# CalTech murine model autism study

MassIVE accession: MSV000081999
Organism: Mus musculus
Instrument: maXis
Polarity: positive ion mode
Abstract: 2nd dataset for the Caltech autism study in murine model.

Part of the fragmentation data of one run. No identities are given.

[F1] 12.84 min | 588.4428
**<5%** 149.059,165.049,175.985,293.119,309.131,350.166,359.206,366.270,378.209,443.358,477.322,527.465,570.500,572.414,573.421,574.419,585.433,586.412,586.479,586.526,586.576
**5-25%** 294.113,295.119,308.131,322.150,334.238,352.255,364.186,392.222,406.243,420.253,448.282,530.366,571.504,585.489
**>25%** 588.442

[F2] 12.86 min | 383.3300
**<5%** 169.100,187.109,193.072,193.198,300.271,301.270
**5-25%** 121.104,123.041,123.082,135.120,144.141,145.105,149.134,167.130,173.126,177.125,180.185,187.132,193.007,193.085,221.084,221.114,223.093,237.118,255.207,268.258,297.294,312.337,338.344,354.300,360.989,365.288,365.319,381.163,381.351
**>25%** 383.328

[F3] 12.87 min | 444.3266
**<5%** 95.088,165.053,165.090,289.289,345.231,371.224,380.702,402.245
**5-25%** 81.064,83.085,85.099,93.072,97.101,99.948,109.026,144.113,149.132,179.067,181.076,181.195,235.204,263.167,299.265,333.288,360.230,361.016,388.265,389.267,400.256,403.368,414.275,417.365,428.298,442.302,442.370
**>25%** 444.325

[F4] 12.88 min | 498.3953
**<5%** 87.045,145.090,157.093,171.107,173.085,176.112,186.090,195.097,234.143,454.345
**5-25%** 167.071,188.039,188.106,202.120,217.140,431.352,432.351,496.386,498.393
**>25%** 201.115,216.137

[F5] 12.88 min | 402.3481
**<5%** 191.087,387.318
**5-25%** 85.103,117.967,121.063,135.044,136.051,138.065,150.064,151.075,176.085,215.179,221.118,237.153,238.995,302.745,307.777,371.221,374.023,400.290,400.332
**>25%** 137.061,177.092,402.344

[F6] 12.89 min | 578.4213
**<5%** 123.121,137.058,145.106,150.092,169.065,195.062,209.119,217.201,252.102,254.116,255.124,264.102,268.127,269.100,269.133,281.121,282.113,283.122,284.124,291.114,296.096,296.126,455.326,516.386,522.427,552.441,560.412,576.397
**5-25%** 268.095,533.405,534.402,536.401,550.425,551.432
**>25%** 535.402,578.420

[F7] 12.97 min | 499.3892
**<5%** 81.069,95.083,125.131,149.060,151.076,165.053,165.092,168.071,179.071,179.107,187.033,187.113,188.042,189.043,203.110,216.137,221.123,231.136,277.214,347.255,463.445,497.233
**5-25%** 167.069,193.085,455.330
**>25%** 431.352,432.357

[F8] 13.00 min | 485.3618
**5-25%** 109.103,121.100,167.107,172.075,179.148,185.062,187.036,191.077,207.138,209.163,215.179,219.043,237.109,243.185,249.071,263.082,295.149,309.148,351.175,351.224,359.215,409.147,420.355,436.483,441.387,447.340,463.444,464.448,466.459,467.350,468.354,471.367,473.363,483.218,483.344
**>25%** 485.359

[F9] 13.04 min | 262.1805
**<5%** 164.107,217.905,233.941,246.161
**5-25%** 148.081,206.127,220.172
**>25%** 262.178

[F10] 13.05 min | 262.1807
**<5%** 115.960,179.181,203.105,220.865,228.893,230.863,231.027,238.883
**5-25%** 141.056,155.126,158.019,164.107,175.130,201.869,204.082,220.175
**>25%** 262.178

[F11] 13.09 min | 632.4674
**<5%** 150.099,151.074,176.070,188.069,189.127,190.083,191.107,202.085,203.085,203.140,205.123,294.137,310.141,320.135,337.165,338.175,354.166,366.171,366.212,415.379,430.377,441.373,614.454,615.482,616.475,617.465,629.459,629.511
**5-25%** 149.097,165.091,414.384,429.373,589.451,604.471,605.485
**>25%** 632.469

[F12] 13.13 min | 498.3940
**<5%** 134.090,135.120,143.088,160.112,162.094,171.069,190.089,203.129,206.114,218.147,221.137,231.060,233.136,236.149,237.110,432.349,437.215,453.964,456.836,464.445,465.304,479.440,482.369,496.423
**5-25%** 161.094,189.108,189.126,217.121,217.136,218.118,235.153,431.355
**>25%** 188.107,216.137,234.148,498.394

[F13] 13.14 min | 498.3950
**<5%** 87.044,129.069,131.048,135.082,136.156,144.083,159.107,159.850,161.098,164.081,173.085,174.088,178.094,187.037,187.096,188.075,202.124,204.103,219.120,232.130,234.111,242.121,299.159,482.365,495.549,496.383
**5-25%** 189.120,190.085,206.123,217.139,218.119,235.151
**>25%** 188.107,216.137,234.148,498.394

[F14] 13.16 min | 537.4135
**<5%** 123.119,135.117,142.025,158.019,177.158,195.107,223.202,224.240,236.233,237.182,250.146,250.250,268.168,287.835,298.233,300.290,363.176,403.718,404.877,437.218,451.306,459.295,517.434,519.493,522.381,534.473,535.373,535.445,535.865
**5-25%** 262.251,281.300,282.278,283.287,312.264,518.510
**>25%** 537.413

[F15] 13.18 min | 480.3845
**<5%** 95.085,97.100,123.114,146.097,159.064,159.114,176.110,193.086,247.029,260.157,295.135,297.300,359.307,365.162,417.429,435.333,462.379,463.452,465.384
**5-25%** 160.111,164.110,165.156,174.091,190.125,202.124,220.165,221.143,417.215,420.371,424.315,426.327,451.836,471.290,477.396
**>25%** 218.154,219.158

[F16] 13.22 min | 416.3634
**<5%** 91.054,95.096,107.050,108.945,113.129,116.059,119.092,122.073,135.036,146.077,146.109,148.084,153.058,153.081,161.093,164.083,172.084,177.090,189.129,192.109,205.129,314.256,361.301,373.303,387.324,400.715,414.284,414.372,414.713
**5-25%** 150.067,152.082,191.107
**>25%** 151.075,416.364

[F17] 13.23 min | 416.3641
**<5%** 92.896,95.086,105.068,109.102,115.038,122.072,123.079,125.140,163.076,164.087,177.085,192.111,205.122,397.384,414.327,414.400
**5-25%** 150.069,152.082,191.107
**>25%** 151.075,416.364

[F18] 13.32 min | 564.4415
**<5%** 109.102,135.117,149.134,174.090,188.108,201.115,203.130,217.147,296.125,310.309,311.322,324.156,504.390,506.359,520.378,521.381,526.493,534.389,546.526,550.415,561.328,561.496,562.336,562.408,562.489,562.523
**5-25%** 202.124,252.271,265.272,282.278,545.512,548.411,549.417
**>25%** 264.269,544.508,564.441

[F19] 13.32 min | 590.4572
**<5%** 81.068,109.098,173.085,174.090,175.097,188.107,203.127,216.137,268.100,270.108,278.121,292.265,308.134,310.149,310.309,311.149,348.268,529.363,530.399,544.409,546.398,547.400,561.417,562.426,569.522,571.507,576.440,577.457,587.500,587.563,588.515
**5-25%** 202.123,217.147,574.427,575.427
**>25%** 590.457

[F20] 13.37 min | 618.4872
**<5%** 149.093,190.129,573.479,586.407
**5-25%** 150.063,173.085,174.088,188.108,202.125,204.102,216.138,217.144,292.132,306.147,324.154,335.161,337.169,352.195,362.169,376.191,390.206,406.235,419.248,530.363,574.420,600.439,601.442,602.450,603.449,604.466,615.475,615.582,616.419,616.574
**>25%** 616.471,618.490

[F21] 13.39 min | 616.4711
**<5%** 89.060,174.092,186.092,187.111,188.107,202.132,205.124,217.146,251.137,294.151,320.161,322.146,324.156,338.172,352.185,376.190,390.208,516.340,558.389,572.423,586.428,600.446,601.447,603.458,604.466,613.504,614.443,614.491
**5-25%** 149.098,204.102,336.157,362.172,488.318,530.358,602.462
**>25%** 616.472

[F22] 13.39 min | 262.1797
**<5%** 246.150
**5-25%** 164.102,166.089,170.102,180.869,189.092,206.118,232.138,238.881,245.158,248.905
**>25%** 262.182

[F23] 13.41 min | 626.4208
**<5%** 107.082,117.086,147.116,176.078,185.097,188.067,189.116,190.088,205.116,216.121,217.143,236.137,255.144,259.227,302.175,308.260,333.260,577.443,614.502,623.469,623.503,624.435,624.530
**5-25%** 146.099,161.090,165.088,231.140,317.212,435.330,583.396,599.424,623.034,624.624
**>25%** 149.094,598.425,626.420

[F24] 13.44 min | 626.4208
**<5%** 81.071,86.965,133.093,135.078,137.133,139.085,166.129,173.135,175.059,188.112,191.104,204.146,242.176,273.222,338.167,345.247,364.236,449.308,487.460,583.422,600.416,606.547,609.466,623.394,623.524,624.548
**5-25%** 149.095,149.131,176.070,190.081,204.101,598.431,599.443,623.459,624.473
**>25%** 626.422

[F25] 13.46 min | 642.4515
**<5%** 177.119,195.805,277.104,299.266,323.133,432.262,473.285,640.597
**5-25%** 174.092,202.088,202.120,249.131,349.167,351.175,362.177,364.195,376.192,390.205,391.212,403.217,404.216,540.345,541.346,594.408,624.370,626.449,627.452,639.501,640.422,640.464,640.528,640.907
**>25%** 248.126,624.444,625.443,642.452

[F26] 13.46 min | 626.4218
**5-25%** 111.116,123.118,133.063,139.076,145.098,151.058,187.074,215.119,222.157,223.112,233.179,253.119,263.131,306.254,319.231,343.224,347.255,353.186,364.202,364.287,367.213,411.357,414.337,533.526,539.545,550.414,570.434,583.390,599.432,623.557,624.408,624.630
**>25%** 87.045,282.285,623.480,626.426

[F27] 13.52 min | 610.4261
**<5%** 121.100,135.117,165.095,173.085,174.093,187.098,188.107,189.079,189.123,334.145,335.150,338.168,346.201,376.194,390.206,391.209,404.218,405.225,458.268,459.272,564.444,607.615,608.468
**5-25%** 149.095,205.103,336.161,348.162,352.191,362.174,392.223,526.329,527.337,607.458
**>25%** 204.102,337.169,610.426

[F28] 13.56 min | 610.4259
**<5%** 121.105,206.108,269.100,348.159,390.205,393.235,404.222,429.365,474.298,528.353,565.446
**5-25%** 149.095,173.084,174.089,181.123,187.099,188.106,272.165,302.177,337.170,346.201,362.176,363.179,392.221,458.265,527.330,562.436,563.429,564.433,579.460,608.460
**>25%** 165.091,204.101,526.332,607.453,610.427

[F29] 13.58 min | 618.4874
**<5%** 121.101,144.083,157.088,172.075,175.094,187.095,204.103,218.150,296.122,335.154,336.171,337.170,362.176,363.257,390.202,562.430,600.444,601.440,615.581,616.325,616.590
**5-25%** 173.084,188.106,202.121,602.452
**>25%** 201.116,216.138,217.144,616.471,618.484

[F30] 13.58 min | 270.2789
**5-25%** 159.116,193.200,202.208,209.012,268.264
**>25%** 270.277
